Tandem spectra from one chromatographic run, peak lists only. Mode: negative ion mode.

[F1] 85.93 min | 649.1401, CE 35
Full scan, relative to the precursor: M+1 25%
faint, 0-10%: [336.8944 383.2017 400.2190 406.0831 451.5383 462.9804 485.1047 505.5103 523.6611 557.3215 560.3813 565.0848 589.0948 593.4354 594.1960 602.7747 603.5726 606.2604 630.7339 631.4389 632.0967]
intense, 30-100%: [605.2002]

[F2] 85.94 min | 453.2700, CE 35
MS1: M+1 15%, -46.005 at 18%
faint, 0-10%: [255.2021 256.2712 408.1305 434.9623]
intense, 30-100%: [407.3717]

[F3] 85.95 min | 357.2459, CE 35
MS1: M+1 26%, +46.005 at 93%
faint, 0-10%: [171.1959 173.1404 184.9284 187.1462 199.1482 201.2315 213.0909 215.1748 227.2323 229.1802 243.1610 257.1009 271.3287 273.2463 285.1998 297.3134 311.1086 313.2200 315.3257]
moderate, 10-30%: [323.2673 341.2977]
intense, 30-100%: [339.2340]

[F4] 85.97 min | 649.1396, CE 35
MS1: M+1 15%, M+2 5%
faint, 0-10%: [401.3967 407.3973 431.4312 438.0577 448.4281 455.0444 463.5602 471.2691 495.7529 511.6246 545.5640 553.5120 564.8057 577.1936 610.2177 613.2736 621.2070 629.3893 632.2209]
moderate, 10-30%: [603.2812 631.3304]
intense, 30-100%: [605.4013]

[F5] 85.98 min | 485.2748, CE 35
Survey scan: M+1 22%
faint, 0-10%: [284.2803 424.2919 445.3394 448.2580 457.3125]
moderate, 10-30%: [280.9777 308.0295 396.3401 413.2883 440.3758 441.9835 449.1577 450.0540 455.7758 467.1980 468.0249 471.5015]
intense, 30-100%: [280.2112 421.5157 429.4573 469.3590 470.5645]

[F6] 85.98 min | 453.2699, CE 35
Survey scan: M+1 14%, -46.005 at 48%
faint, 0-10%: [255.2574 409.1513 435.1593]
intense, 30-100%: [407.3696]

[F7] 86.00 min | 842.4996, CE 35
faint, 0-10%: [268.9086 398.3333 564.5624 582.5212 588.2345 606.1932 667.6091]
moderate, 10-30%: [308.3156 458.2539 531.6559 544.2249 591.1690 657.5399 713.5400 796.2695]
intense, 30-100%: [462.5153 571.7679 600.2175 824.4413]

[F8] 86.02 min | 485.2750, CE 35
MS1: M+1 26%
moderate, 10-30%: [311.2264 326.1582 365.3040 373.1135 440.0857 448.0332 455.2734 458.7097]
intense, 30-100%: [280.2236 369.1889 413.0759 421.3448 422.3689 426.8824 429.3288 430.3402 443.7080 450.2937 467.6713 469.3964 470.5760 471.4412]

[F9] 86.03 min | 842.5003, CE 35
moderate, 10-30%: [268.9275 449.9211 610.5139 788.3383 796.7539]
intense, 30-100%: [392.0779 558.2750 563.3248 568.2508 740.4932 743.2278 747.2499 753.3854 756.3276 761.0187 783.1055 797.6082 806.7087 820.1945 821.2532 823.5286 824.6094]

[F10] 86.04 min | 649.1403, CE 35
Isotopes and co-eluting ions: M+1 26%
faint, 0-10%: [373.4577 379.3640 401.3140 407.2237 420.2541 439.4457 459.2385 473.4915 474.9231 482.2175 504.3622 604.0906 614.5979 631.6824 633.9313 635.5998]
moderate, 10-30%: [447.8572 505.7070 565.3504 603.4195 632.3655]
intense, 30-100%: [606.2741]

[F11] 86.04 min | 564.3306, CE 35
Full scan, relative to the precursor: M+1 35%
faint, 0-10%: [205.1454 219.8822 269.0399 270.1877 281.2911 285.0651 309.3604 326.6863 376.2859 379.2122 391.8087 423.3075 451.4208 467.4300 470.4340 483.4042 491.4363 493.1151 547.3976]
moderate, 10-30%: [504.6531 519.2150]
intense, 30-100%: [505.4150]

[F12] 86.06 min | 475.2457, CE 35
moderate, 10-30%: [205.0201 209.1214 218.8680 219.9842 221.0116 225.0359 329.4088 344.1462 369.4028 385.6673 391.0034 412.2739 413.4684 428.7381 455.2664 458.0374 460.4067]
intense, 30-100%: [420.9784 429.4388 430.3630 431.4280 457.1919]

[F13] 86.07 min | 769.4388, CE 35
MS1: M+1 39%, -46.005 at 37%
faint, 0-10%: [488.4178 605.0594 657.1251 662.5681]
moderate, 10-30%: [461.3943 463.4494 473.0455 532.4819 535.3906 537.6138 685.3101 713.7287 724.0645 725.7789 752.9911]
intense, 30-100%: [519.6165 627.1303 751.2173]

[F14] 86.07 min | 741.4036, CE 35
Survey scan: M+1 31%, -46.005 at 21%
moderate, 10-30%: [291.1790 325.3937 431.3912 435.4548 453.3678 455.2891 461.3781 490.4849 505.1816 513.6025 529.3463 549.5428 567.4119 637.3450 657.1219 703.0629 726.6465]
intense, 30-100%: [267.2104 293.2645 311.1888 695.2575 723.5054]

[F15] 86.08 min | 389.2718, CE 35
faint, 0-10%: [135.0207 136.1092 158.9825 163.1475 176.9460 346.7479 355.0948 374.4626]
moderate, 10-30%: [343.1047 373.3747]
intense, 30-100%: [371.2927]

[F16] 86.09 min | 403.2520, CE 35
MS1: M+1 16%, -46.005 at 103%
faint, 0-10%: [163.9466 179.1006 205.0139 255.2653 271.0462 295.0750 318.8502 359.7951 367.3965 369.6733 371.4329 376.8624 383.2666 386.3879 397.0031]
moderate, 10-30%: [329.2745 359.1322]
intense, 30-100%: [153.0715 339.2495 356.8594 385.2635 387.4059]

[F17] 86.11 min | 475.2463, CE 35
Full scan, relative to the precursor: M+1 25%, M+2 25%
faint, 0-10%: [152.9406 179.0738 242.7762 343.0387 344.3737 349.3199 359.0530 381.4597 403.2054 415.4851 436.2471]
moderate, 10-30%: [205.9191 262.2789 336.0267 387.2248 458.0597 459.4604 460.3451 461.1350]
intense, 30-100%: [429.3068 431.2715 457.1840]

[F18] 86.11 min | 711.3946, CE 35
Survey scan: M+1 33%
faint, 0-10%: [235.1445 278.2662 280.2469 311.2860 353.1528 368.2445 433.4702 523.4814 530.4722 557.0204 565.5975 597.4568 599.9225 643.1733 645.3615 667.3942 694.3547]
moderate, 10-30%: [513.0648 664.7458 692.8188]
intense, 30-100%: [277.2612 693.4733]

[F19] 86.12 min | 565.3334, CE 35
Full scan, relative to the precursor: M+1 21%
faint, 0-10%: [269.1791 270.2560 271.2324 272.1529 297.3154 311.3665 315.1862 324.1240 415.4985 416.5118 431.3950 433.1462 469.2736 475.3612 479.7171 511.2693 519.4834 520.9072 529.2920 548.0677]
moderate, 10-30%: [504.4999]
intense, 30-100%: [505.4598]

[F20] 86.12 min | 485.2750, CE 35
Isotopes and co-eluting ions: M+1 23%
moderate, 10-30%: [258.3192 261.1402 327.3571 414.1745 423.5083 430.5039 433.2310 450.3053 451.1922 459.3662 465.3254 470.7489 472.3930 473.4819]
intense, 30-100%: [422.6826 425.4949 441.2355 443.5407 448.9701 468.8650 469.6849 471.7164]

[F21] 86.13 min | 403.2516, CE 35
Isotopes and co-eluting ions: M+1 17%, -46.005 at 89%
faint, 0-10%: [151.0606 180.9928 183.0560 283.3403 291.1595 301.3456 311.2935 329.3947 334.0325 335.0096 341.3478 346.6923 351.0332 360.3029 373.7804]
moderate, 10-30%: [271.0860 345.1202]
intense, 30-100%: [153.0354 339.2467 357.1974 359.4287 385.3104]

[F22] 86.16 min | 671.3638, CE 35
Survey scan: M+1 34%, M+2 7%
faint, 0-10%: [216.0136 240.0223 309.1209 447.5399 512.0767 545.7202 619.4213 627.7455 636.9001 637.9724 653.1638]
moderate, 10-30%: [253.0388 589.6606 629.6712 641.4695 644.5137]
intense, 30-100%: [277.2032 513.1788 627.1383 629.0089 650.8920 655.5851]

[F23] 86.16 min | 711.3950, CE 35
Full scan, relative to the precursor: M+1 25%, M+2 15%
faint, 0-10%: [235.2144 415.4525 429.3983 433.3741 455.1630 456.2405 461.2520 465.5594 505.2343 577.3108 583.5496 608.9507 613.7399 629.5009 637.1829]
moderate, 10-30%: [253.1507 431.3848 513.2696 581.7687 664.4857]
intense, 30-100%: [277.3050 693.4613]

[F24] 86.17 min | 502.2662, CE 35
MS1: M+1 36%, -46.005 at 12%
faint, 0-10%: [483.2354 485.7001]
moderate, 10-30%: [265.9983 356.3118 364.3813 373.2101 413.1218 425.8279 429.4343 438.2227 439.4189 443.5342 458.3498 459.0715 487.2395]
intense, 30-100%: [415.3838 456.3300 457.4456 464.0260 466.1806 484.3063 499.1781]

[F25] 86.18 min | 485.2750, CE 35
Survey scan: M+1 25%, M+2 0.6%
faint, 0-10%: [162.8466 251.1605 414.4587 415.2880 424.5026 455.0788 471.7344]
moderate, 10-30%: [281.1786 325.3288 327.3972 333.3728 389.2788 413.2211 416.0677 421.9409 437.5370 441.7761 449.2791 457.7772]
intense, 30-100%: [441.1400 443.4500 469.3610]

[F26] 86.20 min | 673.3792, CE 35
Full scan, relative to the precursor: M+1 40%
faint, 0-10%: [233.0292 234.9237 393.4022 412.3804 418.8448 535.0770 545.3503 562.7584 585.4929 597.1787 605.4478 609.0413 615.3564 628.0079 637.1617 641.5432 656.1478]
moderate, 10-30%: [627.0527 629.1144 655.3052]
intense, 30-100%: [277.3483 513.1843]

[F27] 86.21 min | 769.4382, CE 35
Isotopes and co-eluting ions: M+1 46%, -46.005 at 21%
moderate, 10-30%: [367.3084 473.3808 551.8251 575.0417 631.5333 723.6847]
intense, 30-100%: [272.2935 275.9527 457.8630 509.4066 563.2744 569.1575 585.2703 589.2545 682.8984 704.4695 723.0599 724.8453 736.2394 737.2512 750.6959 751.4764]

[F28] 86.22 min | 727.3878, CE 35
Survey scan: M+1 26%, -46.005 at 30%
faint, 0-10%: [387.0453 409.7726 424.3938 461.4742 528.3970 540.9564 569.8432 612.5763 623.3578 678.1676 680.6399 686.0395 691.8068 711.3770]
moderate, 10-30%: [249.2720 431.1552 671.6199 683.1136 709.2308 712.7582]
intense, 30-100%: [663.4437 681.3882]

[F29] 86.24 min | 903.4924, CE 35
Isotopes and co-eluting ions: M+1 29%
moderate, 10-30%: [485.8104 526.8608 817.1288 821.5478]
intense, 30-100%: [401.0947 453.3627 607.6475 611.0738 751.6127 841.1721 844.4906 859.8743 867.5250 870.3660 885.7510]

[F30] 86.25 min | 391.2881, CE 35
faint, 0-10%: [288.9013 299.2319 327.3531 332.3391 337.1945 347.3286 363.3803 374.1141 375.3893]
moderate, 10-30%: [373.3576]
intense, 30-100%: [345.2771]

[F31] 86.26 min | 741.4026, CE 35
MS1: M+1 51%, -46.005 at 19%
moderate, 10-30%: [281.3203 325.1797 337.2632 406.3962 428.7324 447.4625 543.4778 556.3024 677.0368 697.0814 698.1920]
intense, 30-100%: [267.2809 280.2674 293.2749 311.2231 461.2981 505.4138 572.2095 657.5941 687.3515 695.3821 723.4830]

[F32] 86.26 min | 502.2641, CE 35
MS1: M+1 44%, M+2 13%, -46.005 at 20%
faint, 0-10%: [207.2173 372.2497 388.3649 462.1248]
moderate, 10-30%: [177.9631 299.9972 338.3169 370.2528 382.3089 414.3698 415.8971 426.2289 439.4501 453.7409 457.6740 464.0263 465.3945 466.4816 484.3785 487.7551]
intense, 30-100%: [456.0740 458.5473]

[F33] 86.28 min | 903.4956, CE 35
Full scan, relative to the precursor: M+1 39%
moderate, 10-30%: [477.7065 541.4578 553.2986 703.7568 714.5217 723.5615 740.1388 802.3067 857.0198 884.0639]
intense, 30-100%: [563.0372 819.5091 885.4684]

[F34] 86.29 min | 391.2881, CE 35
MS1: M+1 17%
faint, 0-10%: [214.0767 299.2546 327.3227 327.9655 337.1506 345.8472 347.0008 347.6779 363.3537 371.7680 374.4416 375.2872]
moderate, 10-30%: [373.4034]
intense, 30-100%: [345.2238]

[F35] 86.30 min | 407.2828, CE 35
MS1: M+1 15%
faint, 0-10%: [311.1186 329.2509 343.4006 360.8918]
intense, 30-100%: [389.4372]

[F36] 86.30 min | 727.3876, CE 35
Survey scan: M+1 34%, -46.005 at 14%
faint, 0-10%: [293.2917 298.3083 321.2924 333.1562 386.2322 393.1819 413.1865 427.3396 437.2857 649.0555 683.1589 693.6212 709.7332]
moderate, 10-30%: [249.2325 431.2485 643.0062 680.5576 695.2100 708.9577 711.0877]
intense, 30-100%: [663.3460 681.3340]

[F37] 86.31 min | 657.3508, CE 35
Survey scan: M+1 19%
faint, 0-10%: [253.2150 516.0628 571.0685 579.6692 616.5406]
moderate, 10-30%: [251.1357 319.1769 327.6959 403.1579 504.9920 539.6298 595.8964 597.1153 601.5131 610.7706 619.2181 637.4373 640.3987 642.6649]
intense, 30-100%: [277.3398 423.3553 611.3858]

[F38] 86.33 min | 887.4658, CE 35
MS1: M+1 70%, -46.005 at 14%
moderate, 10-30%: [501.4435 510.0489 556.5195 557.5204 589.5841 600.8951 607.3045 725.4341 797.2055 814.1077 822.8162 824.9819 842.5322 850.1878 850.7923 851.7346 856.8438 859.9272]
intense, 30-100%: [619.3945 833.0921 841.3395 869.6338]

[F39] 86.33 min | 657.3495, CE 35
faint, 0-10%: [187.1460 261.2235 298.9916 351.0086 359.4037 382.2766 437.2302 439.2608 486.2205 557.1848 576.8585 594.2955 611.3199 615.2217 621.2076]
moderate, 10-30%: [335.2922 405.2543 505.0027 639.9077]
intense, 30-100%: [277.2320 423.4081 639.2977]

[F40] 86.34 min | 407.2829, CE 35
faint, 0-10%: [329.2812 343.4217 360.9400]
intense, 30-100%: [389.3571]

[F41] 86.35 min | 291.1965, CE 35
faint, 0-10%: [109.1148 111.1117 125.1349 163.0802 167.1968 179.0855 189.0308 191.0725 209.1624 217.2478 229.2424 255.0565 261.0189 271.1589 276.1924]
moderate, 10-30%: [207.2397 219.2195 235.1619 245.0259]
intense, 30-100%: [185.1867 247.1616 273.1594]

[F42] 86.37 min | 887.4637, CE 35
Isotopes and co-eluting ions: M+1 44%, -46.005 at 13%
faint, 0-10%: [478.7643 647.2289 755.7867 825.3641]
moderate, 10-30%: [469.1823 534.3738 554.4271 655.6114 689.5651 788.1180 820.6667 826.8406 843.1479 868.9288]
intense, 30-100%: [427.4763 556.5302 579.5295 799.7205 829.6925 841.6293 851.4792]

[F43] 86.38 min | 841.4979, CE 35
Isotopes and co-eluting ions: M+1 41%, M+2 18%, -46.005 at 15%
faint, 0-10%: [510.4259 583.2076 675.5510]
moderate, 10-30%: [359.2575 384.9285 529.7404 563.4447 591.1921 599.3384 605.5679 665.0495 697.7107 699.9400 717.1122 787.1497]
intense, 30-100%: [305.0145 397.2727 581.4385 657.2865 759.4902 795.9991 822.8129]

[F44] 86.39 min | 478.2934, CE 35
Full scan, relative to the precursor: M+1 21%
faint, 0-10%: [196.0829 433.3524 461.2809]
intense, 30-100%: [281.2793 282.3267]

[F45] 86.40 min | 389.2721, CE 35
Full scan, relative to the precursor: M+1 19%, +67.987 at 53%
faint, 0-10%: [307.1302 342.7332 343.3378 344.1904 349.1931 374.3944]
moderate, 10-30%: [372.3738 373.3976]
intense, 30-100%: [371.3845]

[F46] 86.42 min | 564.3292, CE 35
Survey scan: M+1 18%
faint, 0-10%: [271.2326 324.0558 430.5177 431.2210 432.3114 456.3220 478.2633 501.8414 505.6931 518.2418 520.3293 530.9949 545.9865 546.7209]
moderate, 10-30%: [269.0508 270.0824]
intense, 30-100%: [504.4237]

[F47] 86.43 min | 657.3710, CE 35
faint, 0-10%: [253.1640 259.0821 277.0575 343.9648 358.2098 419.1760 433.4667 447.0065 451.5410 477.3034 523.0079 590.6667 607.3699 611.1602 613.3145 614.4315 619.0240 625.3161 641.6647]
moderate, 10-30%: [639.4027]
intense, 30-100%: [405.3171 423.2448]

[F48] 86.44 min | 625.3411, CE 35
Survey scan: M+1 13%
faint, 0-10%: [255.2517 300.0501 432.3934 489.2993 520.4144 553.5222 582.5728 608.2208 609.3636]
moderate, 10-30%: [212.1205 387.1046 411.3724 455.3639 549.0705 551.4592 565.9203 606.4627]
intense, 30-100%: [538.4012 539.6212 579.2465 593.2800 607.5248]

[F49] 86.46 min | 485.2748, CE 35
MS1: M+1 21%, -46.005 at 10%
faint, 0-10%: [249.0490 388.9603 401.0519 405.7624 441.9837 450.3168]
moderate, 10-30%: [277.2760 366.8629 413.4027 423.4470 428.4240 441.1411 449.2932 457.9782 471.3863]
intense, 30-100%: [280.1768 421.4439 439.1624 457.1409 467.4969 469.2287 470.5071]

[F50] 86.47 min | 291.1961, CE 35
faint, 0-10%: [111.0397 123.1491 125.0450 163.0674 167.0852 171.1427 177.2148 189.1180 199.2091 205.0662 211.2617 213.2408 219.1186 221.2373 223.2054 245.1819 275.3062]
moderate, 10-30%: [193.2219 209.2496]
intense, 30-100%: [185.0711 247.2802 273.2339]

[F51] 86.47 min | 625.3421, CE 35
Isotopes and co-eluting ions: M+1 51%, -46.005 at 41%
faint, 0-10%: [311.2631 318.9288 325.1741 507.3528 511.5273 518.2549 519.4300 525.1811 532.2401 552.2777 581.0711 585.8874 594.2901 607.0613]
moderate, 10-30%: [517.3559 549.6369 581.7433 608.0078]
intense, 30-100%: [538.2751 539.4700 579.3067 593.3235]

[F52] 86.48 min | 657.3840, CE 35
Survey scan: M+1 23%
faint, 0-10%: [277.2706 349.3140 407.2679 423.9080 445.1364 447.4504 457.3381 483.0945 515.3233 557.3592 593.1617 607.1312 611.2577 619.2167 621.2354 625.4112 634.1180 638.9166 640.6568]
moderate, 10-30%: [251.2402]
intense, 30-100%: [405.2529 423.2762]

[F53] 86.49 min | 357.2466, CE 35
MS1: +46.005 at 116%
faint, 0-10%: [149.0336 171.1764 172.8669 185.1493 187.0412 201.1811 215.1815 217.1219 229.2149 243.1957 245.1589 255.1917 271.2227 283.0953 297.2384 299.2754 311.1297 329.1465]
moderate, 10-30%: [285.2825 323.3976 341.2440]
intense, 30-100%: [339.2700]

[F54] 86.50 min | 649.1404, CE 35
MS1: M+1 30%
faint, 0-10%: [198.0753 291.3090 311.1528 337.0850 371.3539 422.9747 460.9435 465.4285 475.5072 503.3685 529.3221 544.4578 556.2192 557.1481 587.5455 591.1554 593.5111 594.7753 612.2864 613.2551]
moderate, 10-30%: [602.8057]
intense, 30-100%: [605.2709]

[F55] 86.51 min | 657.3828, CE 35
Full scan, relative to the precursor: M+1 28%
faint, 0-10%: [187.1060 243.0239 251.1888 341.1207 390.4091 403.2452 495.3732 567.2275 573.4080 585.8559 588.3513 593.3980 611.1794 612.9105 621.4577 625.4677 629.1734 630.8073 639.0888 639.9263]
intense, 30-100%: [405.2331 423.3620]

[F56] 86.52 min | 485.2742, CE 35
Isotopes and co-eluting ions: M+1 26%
moderate, 10-30%: [171.8678 267.2063 277.1264 281.3216 285.3164 314.3591 318.7574 339.3399 428.2489 441.4767]
intense, 30-100%: [280.2310 413.2117 422.4882 427.3194 429.4494 430.4205 438.6523 439.3689 454.6888 458.0108 467.3660 470.5020]

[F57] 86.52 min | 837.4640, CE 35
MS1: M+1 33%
moderate, 10-30%: [416.8325 442.4248 478.2133 506.4318 544.8596 578.7598 640.7887 654.4375 708.7540 737.3654 745.5795 747.1387 773.5693 818.7394 819.4044 820.5336 828.9009]
intense, 30-100%: [470.9761 645.8160 696.4705 790.7824 791.5998]

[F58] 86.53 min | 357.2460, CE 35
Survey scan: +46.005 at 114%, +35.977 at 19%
faint, 0-10%: [171.1585 172.9680 185.0413 187.0226 201.1492 215.1426 229.1741 243.0431 257.2811 271.2625 273.0517 285.3439 287.0444 295.3415 299.2754 311.2056 313.1539 321.3537 329.3863]
moderate, 10-30%: [323.2558 341.3891]
intense, 30-100%: [339.2475]

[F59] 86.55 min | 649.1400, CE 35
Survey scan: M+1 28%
faint, 0-10%: [237.9927 253.1467 259.0024 408.9111 432.3491 434.9041 448.2112 451.4926 497.1976 524.7147 525.7511 530.2230 548.4991 564.5685 565.9387 575.2715 588.1376 603.9830 613.3997 620.4745 630.9869]
intense, 30-100%: [605.2570]

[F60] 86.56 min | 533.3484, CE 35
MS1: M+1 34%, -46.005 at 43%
faint, 0-10%: [191.1122 220.2812 264.0460 286.0900 493.1013]
moderate, 10-30%: [246.1966 285.0487 341.3446 357.1151 359.1121 423.0247 501.6746 517.4133]
intense, 30-100%: [279.1714 327.1541 479.0162 487.3859 489.2953 495.8806 497.4780 498.2005 515.2339]

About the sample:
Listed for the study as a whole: Petroselinum crispum, blank sample
Instrument: LTQ-FT (Thermo Fisher Scientific)
Sample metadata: tissue: shoot; treatment: cultivation shelf grown; organism: Petroselinum crispum; cultivar: Paramount
Study: LC-MS analysis of parsley
